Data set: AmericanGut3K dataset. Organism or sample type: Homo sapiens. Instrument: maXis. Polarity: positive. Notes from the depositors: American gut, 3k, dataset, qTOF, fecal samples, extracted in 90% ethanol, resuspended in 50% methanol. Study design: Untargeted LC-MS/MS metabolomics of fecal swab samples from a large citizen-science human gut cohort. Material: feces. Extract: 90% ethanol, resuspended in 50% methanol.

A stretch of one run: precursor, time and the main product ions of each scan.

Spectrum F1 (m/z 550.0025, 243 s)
(87.0428 83)
(89.0598 760)
(102.0667 299)
(124.0807 256)
(133.0848 1000)
(146.0952 234)
(155.0995 377)
(166.0888 93)
(168.1076 106)
(177.1128 805)
(178.1145 103)
(188.1008 75)
(199.1257 239)
(221.1396 326)

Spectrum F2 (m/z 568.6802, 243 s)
(89.0589 1000)
(102.0675 175)
(133.0861 886)
(155.0963 214)
(166.0923 186)
(177.1124 548)
(199.1228 259)
(210.1169 224)
(221.1442 305)
(222.1394 168)
(232.1268 254)
(254.1431 177)
(265.1568 161)
(561.6855 161)

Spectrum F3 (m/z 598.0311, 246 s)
(89.0594 1000)
(111.0723 250)
(124.0788 192)
(133.0847 855)
(144.0794 167)
(146.0938 279)
(166.0884 245)
(177.1116 648)
(199.1222 250)
(221.1391 312)
(243.1517 248)
(254.1438 163)
(265.1647 167)
(592.3501 185)

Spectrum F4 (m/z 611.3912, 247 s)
(80.0526 351)
(89.0576 740)
(102.0678 526)
(124.0798 178)
(133.0857 1000)
(155.0994 445)
(177.1130 752)
(180.1033 262)
(199.1263 341)
(210.1176 163)
(221.1378 526)
(243.1502 336)
(265.1711 219)
(607.3674 171)

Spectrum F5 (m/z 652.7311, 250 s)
(80.0547 150)
(89.0605 197)
(102.0682 114)
(124.0821 238)
(131.0673 155)
(133.0852 1000)
(146.0911 194)
(177.1121 967)
(199.1253 258)
(221.1389 258)
(243.1509 188)
(288.1832 144)
(461.0814 119)
(649.4062 163)

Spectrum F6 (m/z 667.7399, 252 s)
(87.0447 412)
(89.0581 1000)
(124.0809 302)
(133.0856 448)
(141.0960 247)
(161.1177 136)
(177.1074 532)
(221.1126 143)
(221.1370 172)
(265.1693 149)
(307.8436 247)
(309.1970 247)
(665.0262 156)
(665.4075 166)

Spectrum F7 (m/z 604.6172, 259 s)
(89.0594 549)
(102.0686 302)
(124.0808 465)
(131.0632 201)
(133.0866 1000)
(134.0918 163)
(177.1107 353)
(188.0993 152)
(199.1225 288)
(270.8438 272)
(276.1482 201)
(283.1880 133)
(483.1613 117)
(597.3882 114)

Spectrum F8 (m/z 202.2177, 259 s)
(75.0246 63)
(117.9342 86)
(131.0822 83)
(137.0940 80)
(156.1745 71)
(159.9440 60)
(178.9729 80)
(182.1168 66)
(184.2104 80)
(185.1267 60)
(195.0270 63)
(196.9889 74)
(202.2182 1000)

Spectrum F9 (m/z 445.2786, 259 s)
(115.0725 51)
(133.0457 73)
(209.1169 46)
(248.9678 49)
(256.9761 43)
(268.1560 51)
(332.7791 52)
(360.1223 46)
(370.2177 49)
(391.3109 51)
(429.2751 87)
(435.7338 48)
(443.2527 73)
(445.2799 1000)

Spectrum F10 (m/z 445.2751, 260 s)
(89.0644 105)
(149.0633 97)
(157.0990 78)
(181.1273 97)
(185.0777 100)
(268.1566 65)
(279.0686 68)
(327.0327 78)
(329.1607 65)
(335.1471 80)
(371.9717 65)
(429.2716 83)
(443.2223 80)
(445.2773 1000)

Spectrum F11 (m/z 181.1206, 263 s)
(79.0530 98)
(84.9593 72)
(91.0563 107)
(121.0289 69)
(129.0586 89)
(137.0549 92)
(163.1678 135)
(178.1116 58)
(181.1212 1000)

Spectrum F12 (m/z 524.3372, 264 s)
(80.0548 224)
(89.0603 360)
(126.0923 339)
(133.0843 307)
(146.0950 165)
(177.1095 288)
(188.1132 120)
(199.1257 139)
(221.1415 184)
(310.0470 133)
(352.1333 480)
(353.1398 200)
(454.9746 109)
(524.3431 1000)

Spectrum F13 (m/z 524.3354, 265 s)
(119.0840 188)
(126.0922 132)
(130.0660 101)
(133.0856 216)
(155.1018 87)
(177.1089 115)
(181.0961 132)
(188.1050 115)
(189.0191 87)
(353.1148 98)
(489.5530 118)
(513.2604 118)
(521.2841 93)
(524.3334 1000)

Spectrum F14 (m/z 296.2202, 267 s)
(109.0649 61)
(125.0568 77)
(127.0911 82)
(137.0976 64)
(140.1047 61)
(147.1081 69)
(167.0197 64)
(183.0901 88)
(202.0272 130)
(261.1833 104)
(279.1864 74)
(286.9124 88)
(294.2390 66)
(296.2216 1000)

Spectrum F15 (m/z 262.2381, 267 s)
(99.0809 94)
(102.9719 79)
(114.1308 74)
(120.0412 53)
(129.0741 71)
(138.9859 103)
(197.0124 103)
(214.2174 244)
(215.2134 71)
(233.0431 115)
(243.9366 79)
(244.2254 62)
(250.1246 91)
(262.2386 1000)

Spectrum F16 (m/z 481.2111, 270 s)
(131.0716 104)
(139.0488 74)
(171.1216 93)
(206.0825 77)
(249.0340 82)
(251.0918 109)
(252.1010 1000)
(253.0988 186)
(254.1928 93)
(257.1812 77)
(295.9509 101)
(444.1330 77)
(462.3208 80)
(469.2300 80)

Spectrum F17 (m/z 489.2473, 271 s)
(89.0601 195)
(124.0779 94)
(133.0886 125)
(143.0894 135)
(177.1026 151)
(236.1279 120)
(304.0807 96)
(317.2042 122)
(318.2250 102)
(329.1712 391)
(357.2059 89)
(373.1578 203)
(375.2117 174)
(489.2430 1000)

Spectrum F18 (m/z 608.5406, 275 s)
(80.0541 159)
(87.0427 376)
(89.0589 794)
(102.0672 345)
(124.0806 466)
(133.0853 1000)
(146.0911 235)
(155.0990 229)
(166.0888 215)
(177.1118 560)
(188.1034 140)
(190.1236 134)
(199.1213 188)
(221.1402 326)

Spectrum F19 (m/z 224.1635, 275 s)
(89.0633 114)
(97.0644 69)
(135.1133 66)
(141.9575 57)
(144.0944 72)
(187.0130 60)
(191.0006 72)
(201.9559 120)
(202.8553 78)
(205.1987 81)
(207.0407 51)
(217.9711 57)
(224.1624 1000)

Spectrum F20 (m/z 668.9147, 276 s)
(87.0425 140)
(89.0599 927)
(102.0674 289)
(124.0799 247)
(133.0846 1000)
(134.0900 165)
(146.0926 177)
(157.0838 115)
(177.1108 654)
(191.7875 138)
(221.1381 407)
(254.1360 129)
(265.1645 174)
(283.1677 136)

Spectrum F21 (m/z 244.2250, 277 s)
(83.0206 57)
(100.0445 61)
(100.0828 63)
(104.0780 68)
(118.0843 57)
(155.9728 80)
(184.1704 127)
(196.0892 63)
(203.1011 59)
(224.0827 82)
(226.2165 1000)
(227.1255 61)
(227.2221 129)
(244.2262 358)

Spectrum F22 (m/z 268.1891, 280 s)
(95.0159 86)
(105.0494 90)
(166.0875 62)
(167.1422 62)
(175.1005 128)
(195.1778 83)
(233.1129 65)
(239.1270 117)
(266.1361 100)
(268.1878 1000)

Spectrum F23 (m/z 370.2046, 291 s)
(95.0810 86)
(119.0865 81)
(124.0845 71)
(135.0807 103)
(185.9489 75)
(192.0336 83)
(213.0648 68)
(278.9885 81)
(296.0919 75)
(310.1822 118)
(312.2235 75)
(324.2007 62)
(338.9947 77)
(370.2062 1000)

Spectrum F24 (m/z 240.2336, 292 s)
(85.0297 69)
(85.1015 103)
(89.0626 95)
(95.0845 57)
(109.1033 103)
(127.0047 75)
(137.0547 75)
(145.0996 83)
(148.0948 60)
(163.1545 63)
(181.1586 60)
(200.1297 63)
(222.1002 66)
(240.2335 1000)

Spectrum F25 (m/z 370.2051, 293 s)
(99.0226 57)
(116.0700 79)
(117.0746 71)
(132.0112 169)
(133.0682 60)
(192.0384 63)
(264.1812 153)
(276.8703 60)
(310.1807 85)
(311.1889 76)
(324.2032 190)
(326.2231 67)
(368.2306 62)
(370.2067 1000)

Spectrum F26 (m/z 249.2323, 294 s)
(108.0787 78)
(109.0760 28)
(119.0753 28)
(135.0904 31)
(155.1037 25)
(163.1255 25)
(164.0695 33)
(194.1909 36)
(206.1928 169)
(207.1272 25)
(207.1921 69)
(217.9458 28)
(234.0398 38)
(249.2321 1000)

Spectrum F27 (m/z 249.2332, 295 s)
(108.0784 110)
(113.0462 22)
(124.0873 19)
(135.1135 23)
(143.0797 21)
(147.0986 32)
(165.1118 19)
(194.1433 21)
(200.0749 20)
(206.1880 46)
(207.1980 17)
(232.2029 33)
(232.2230 32)
(249.2324 1000)

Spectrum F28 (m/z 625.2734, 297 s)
(245.9367 45)
(269.9368 25)
(287.9488 23)
(288.9314 24)
(289.9430 24)
(299.2607 34)
(331.9539 44)
(393.9702 50)
(475.9947 30)
(477.9883 38)
(540.0071 101)
(558.0165 31)
(622.0288 1000)
(623.0317 281)

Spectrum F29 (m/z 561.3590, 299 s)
(89.0578 113)
(117.0946 74)
(147.1140 54)
(149.1287 56)
(173.0303 56)
(177.1085 58)
(180.1019 68)
(217.0990 91)
(227.1077 58)
(245.1582 107)
(321.2118 56)
(372.6590 68)
(411.2120 56)
(561.3640 1000)

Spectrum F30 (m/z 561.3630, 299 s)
(119.0912 49)
(142.1340 49)
(191.1280 56)
(227.1991 50)
(231.1569 50)
(231.2126 49)
(381.0274 58)
(447.2751 56)
(455.1987 52)
(541.3890 87)
(554.3082 50)
(559.2069 62)
(559.3400 50)
(561.3638 1000)

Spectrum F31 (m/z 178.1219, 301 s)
(91.0522 93)
(119.0494 160)
(132.9908 115)
(160.0814 70)
(173.0121 67)
(178.1216 1000)

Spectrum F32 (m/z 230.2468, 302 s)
(85.0239 30)
(109.1067 31)
(170.1198 22)
(174.1839 22)
(183.1294 24)
(187.0160 16)
(195.1420 22)
(211.0220 14)
(212.2351 29)
(213.1513 21)
(213.1807 18)
(217.0463 30)
(230.2467 1000)

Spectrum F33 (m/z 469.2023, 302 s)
(91.0583 97)
(105.0688 85)
(119.0872 257)
(145.0977 109)
(147.1176 312)
(163.1483 87)
(165.1306 109)
(189.1099 102)
(348.3190 90)
(373.2553 85)
(391.1504 80)
(409.1815 247)
(467.2287 252)
(469.2051 1000)

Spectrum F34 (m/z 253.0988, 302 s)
(98.0978 70)
(101.0943 267)
(125.1058 258)
(128.0272 169)
(142.1343 160)
(153.0220 585)
(155.0194 386)
(167.1263 205)
(170.0472 1000)
(172.0438 293)
(177.1018 513)
(178.1026 64)
(184.1548 201)
(197.0374 64)

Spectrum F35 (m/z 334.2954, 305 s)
(95.0861 89)
(100.0769 64)
(135.1208 108)
(139.1126 64)
(177.0483 64)
(185.1125 66)
(201.0057 73)
(227.2004 71)
(242.2492 533)
(256.0813 71)
(279.2317 130)
(286.2817 82)
(332.2428 117)
(334.2975 1000)

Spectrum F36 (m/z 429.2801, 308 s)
(109.0225 68)
(119.0839 66)
(132.0152 86)
(133.1037 82)
(135.0844 73)
(189.1690 68)
(286.2179 61)
(381.0928 77)
(389.2390 59)
(400.9874 125)
(426.1743 57)
(427.2275 70)
(427.2914 93)
(429.2837 1000)

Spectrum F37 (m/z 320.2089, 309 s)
(81.0688 448)
(99.0803 106)
(112.9886 69)
(121.0992 82)
(123.1171 1000)
(174.0914 59)
(181.1583 60)
(183.1382 247)
(202.0995 64)
(241.1838 69)
(243.1587 475)
(244.1663 101)
(256.2645 66)
(318.3022 362)

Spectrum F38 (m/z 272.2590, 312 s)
(77.0036 127)
(86.0583 146)
(88.0800 118)
(100.0736 113)
(106.0834 250)
(119.0830 156)
(227.1495 104)
(228.2463 123)
(240.1030 113)
(248.8850 123)
(254.2454 816)
(255.2537 283)
(256.2599 156)
(272.2610 1000)

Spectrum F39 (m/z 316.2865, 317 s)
(81.0682 121)
(137.1362 63)
(176.1538 68)
(197.1883 140)
(227.1953 80)
(250.2525 247)
(260.2369 83)
(262.2627 125)
(268.2654 87)
(280.2610 1000)
(281.2685 190)
(298.2692 129)
(299.2819 102)
(316.2899 150)

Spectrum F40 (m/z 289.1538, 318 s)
(118.0839 316)
(143.0880 205)
(143.1089 111)
(184.1087 123)
(185.1666 117)
(199.1484 181)
(225.2414 123)
(241.2266 117)
(242.2471 1000)
(243.2284 158)
(243.2510 175)
(272.2574 211)
(273.1953 199)
(287.2517 170)

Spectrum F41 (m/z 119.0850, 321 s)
(117.0709 180)
(119.0853 1000)

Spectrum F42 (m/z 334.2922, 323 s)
(86.0607 27)
(146.0651 29)
(179.1812 32)
(184.1491 42)
(197.1906 40)
(242.2493 243)
(255.2309 31)
(271.2041 32)
(286.2690 55)
(287.2678 32)
(297.0986 36)
(315.1915 30)
(332.3009 44)
(334.2946 1000)

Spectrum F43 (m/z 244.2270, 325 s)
(87.0396 30)
(184.2082 200)
(201.1458 41)
(202.2177 949)
(203.2203 69)
(207.1785 30)
(212.1684 46)
(215.1063 51)
(217.1216 43)
(226.2185 127)
(227.2183 45)
(242.2808 122)
(244.2282 1000)

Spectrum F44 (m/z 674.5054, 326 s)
(117.0918 350)
(175.1342 127)
(233.1717 143)
(291.2061 82)
(333.2437 87)
(358.1453 247)
(359.1508 114)
(425.3136 100)
(511.7350 94)
(657.4670 143)
(657.4985 216)
(658.4744 154)
(663.6786 89)
(674.5073 1000)

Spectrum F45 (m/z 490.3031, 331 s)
(81.0680 218)
(91.0578 212)
(137.0970 248)
(175.1460 1000)
(184.0727 817)
(215.1804 205)
(233.1937 378)
(353.2327 287)
(355.2189 482)
(415.2334 251)
(419.1840 248)
(444.1445 378)
(487.3313 313)
(488.3232 397)

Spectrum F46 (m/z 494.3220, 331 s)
(175.1461 335)
(184.0716 1000)
(185.0796 67)
(234.1928 56)
(295.1933 67)
(312.2735 58)
(325.2793 71)
(373.2012 58)
(375.2109 115)
(415.2350 58)
(435.2282 67)
(446.1437 57)
(492.3298 69)
(494.3229 328)

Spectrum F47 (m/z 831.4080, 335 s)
(167.1298 162)
(184.1577 565)
(185.1603 156)
(201.1826 305)
(319.1425 200)
(336.1659 540)
(353.1964 333)
(363.0742 156)
(489.1158 149)
(505.2103 1000)
(506.2123 152)
(507.2088 600)
(508.2058 156)
(831.4116 168)

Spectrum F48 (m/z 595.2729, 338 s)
(118.0935 88)
(119.0803 71)
(133.0847 148)
(272.1841 114)
(339.2883 105)
(343.6891 77)
(395.2622 75)
(415.2167 202)
(475.2262 129)
(531.2774 73)
(535.2664 103)
(592.3685 157)
(593.3388 97)
(595.2751 1000)

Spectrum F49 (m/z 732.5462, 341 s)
(89.0570 105)
(98.0223 72)
(117.0909 385)
(175.1325 211)
(233.1751 248)
(247.0847 70)
(268.2622 72)
(291.2255 76)
(370.1894 68)
(382.2155 68)
(387.1463 68)
(657.3078 150)
(715.5161 107)
(732.5532 1000)

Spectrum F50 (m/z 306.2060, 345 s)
(168.1361 27)
(173.0859 30)
(174.0933 34)
(188.1111 36)
(214.1282 48)
(229.1452 378)
(230.1516 38)
(243.0752 25)
(244.1691 1000)
(245.1724 323)
(259.2260 22)
(262.2245 22)
(290.2431 42)
(306.2091 586)

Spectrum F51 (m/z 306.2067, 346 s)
(84.0795 68)
(95.0855 36)
(146.1076 48)
(152.1058 37)
(160.1123 43)
(214.1232 61)
(227.1937 35)
(229.1468 455)
(232.0895 35)
(244.1694 1000)
(245.1778 107)
(256.9723 34)
(304.2871 116)
(306.2081 581)

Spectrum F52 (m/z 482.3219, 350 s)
(104.1038 64)
(115.0442 62)
(155.0160 82)
(172.0460 62)
(295.0168 66)
(301.2548 79)
(308.2982 140)
(310.2758 136)
(310.3113 1000)
(311.3162 351)
(313.2720 368)
(415.1770 69)
(465.3140 77)
(480.3077 66)

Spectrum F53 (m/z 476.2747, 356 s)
(313.2714 540)
(314.2878 85)
(339.2833 71)
(415.1699 89)
(431.1462 85)
(433.2321 831)
(434.2393 222)
(435.2322 94)
(442.7736 76)
(449.1587 82)
(454.1637 75)
(472.1746 98)
(474.2618 103)
(476.2765 1000)

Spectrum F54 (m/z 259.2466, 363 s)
(85.0911 25)
(86.0586 35)
(90.0579 37)
(111.1189 40)
(154.9406 37)
(212.2365 122)
(213.2421 22)
(230.1298 27)
(230.2472 1000)
(231.2470 146)
(240.2313 228)
(240.2686 59)
(241.2351 132)
(259.2457 362)

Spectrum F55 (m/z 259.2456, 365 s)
(85.0999 25)
(212.2366 84)
(213.2399 29)
(230.2470 1000)
(231.2565 68)
(240.2308 323)
(241.2354 62)
(259.2467 237)

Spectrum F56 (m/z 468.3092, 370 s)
(83.0851 63)
(198.0531 60)
(293.1321 80)
(296.2964 75)
(327.2927 1000)
(328.2943 169)
(348.2280 85)
(353.1524 72)
(407.2451 67)
(450.2959 299)
(451.3124 91)
(465.3136 57)
(466.3753 67)
(468.3102 688)

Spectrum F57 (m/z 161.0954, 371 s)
(121.0672 126)
(133.1021 92)
(143.0855 77)
(144.1042 68)
(146.0731 43)
(161.0975 1000)

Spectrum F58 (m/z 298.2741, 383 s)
(81.0692 46)
(93.0716 42)
(109.0985 41)
(121.1016 57)
(135.1151 51)
(147.1172 47)
(252.2681 244)
(264.2719 59)
(278.2465 85)
(279.2424 109)
(280.2682 97)
(281.2487 82)
(282.2806 1000)
(298.2756 729)

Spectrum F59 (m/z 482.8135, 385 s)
(85.1005 787)
(89.0586 503)
(127.1470 510)
(133.0848 791)
(147.0771 204)
(155.0957 278)
(165.0904 287)
(177.1114 445)
(210.1179 229)
(291.2293 337)
(341.3046 1000)
(411.2316 256)
(411.7364 351)
(474.8021 253)

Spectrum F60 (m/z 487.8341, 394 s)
(89.0586 1000)
(133.0861 703)
(166.0889 297)
(177.1109 436)
(188.1040 393)
(221.1377 318)
(232.1314 184)
(254.1395 272)
(291.2290 252)
(395.2264 345)
(479.3212 492)
(479.8256 374)
(485.3413 272)
(487.8350 226)
